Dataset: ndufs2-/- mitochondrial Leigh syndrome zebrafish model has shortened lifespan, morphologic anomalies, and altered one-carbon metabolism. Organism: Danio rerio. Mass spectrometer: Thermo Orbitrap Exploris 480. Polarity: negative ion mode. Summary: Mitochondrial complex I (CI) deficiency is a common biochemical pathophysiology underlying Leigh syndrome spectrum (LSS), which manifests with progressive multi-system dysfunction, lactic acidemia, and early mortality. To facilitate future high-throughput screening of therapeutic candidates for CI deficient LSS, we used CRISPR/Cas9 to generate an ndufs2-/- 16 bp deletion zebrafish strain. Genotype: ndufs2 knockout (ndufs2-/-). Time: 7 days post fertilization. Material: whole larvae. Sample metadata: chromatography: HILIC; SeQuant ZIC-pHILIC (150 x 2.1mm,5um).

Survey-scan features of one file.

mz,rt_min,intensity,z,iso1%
94.981,0.61,3.8e6,1,2
116.929,0.65,8.7e6,-,-
96.970,0.65,3.7e6,-,-
128.010,0.70,1.8e7,-,-
172.958,0.70,4.6e6,-,-
203.056,0.75,5.3e6,-,-
128.036,0.75,2.4e6,-,-
135.945,0.77,1.0e7,1,3
116.929,0.77,8.7e6,-,-
116.929,0.80,1.1e7,-,-
509.331,0.80,5.0e6,1,32
128.010,0.82,1.9e7,-,-
671.269,0.82,2.8e6,1,39
339.200,0.84,3.7e7,1,18
325.185,0.87,7.3e7,1,18
393.278,0.87,6.8e7,1,23
255.233,0.87,4.4e7,-,-
774.538,0.87,4.2e6,1,25
311.169,0.89,1.2e8,1,14
283.265,0.89,1.1e8,1,20
417.323,0.89,7.0e7,1,26
747.519,0.89,4.8e7,1,35
389.291,0.89,4.7e7,1,22
762.509,0.89,2.3e7,1,45
790.541,0.89,2.2e7,1,59
312.173,0.89,2.0e7,1,9
746.514,0.89,1.5e7,-,-
326.188,0.89,1.4e7,1,10
773.535,0.89,1.3e7,1,18
293.180,0.89,6.2e6,1,14
775.551,0.89,4.4e6,1,38
847.562,0.89,3.5e6,1,67
771.519,0.89,3.2e6,1,48
418.300,0.89,2.6e6,1,26
309.175,0.89,2.5e6,-,-
400.307,0.92,6.9e7,1,24
372.276,0.92,3.8e7,1,19
365.247,0.92,2.8e7,1,20
265.148,0.92,2.7e7,1,13
327.234,0.92,2.3e7,1,25
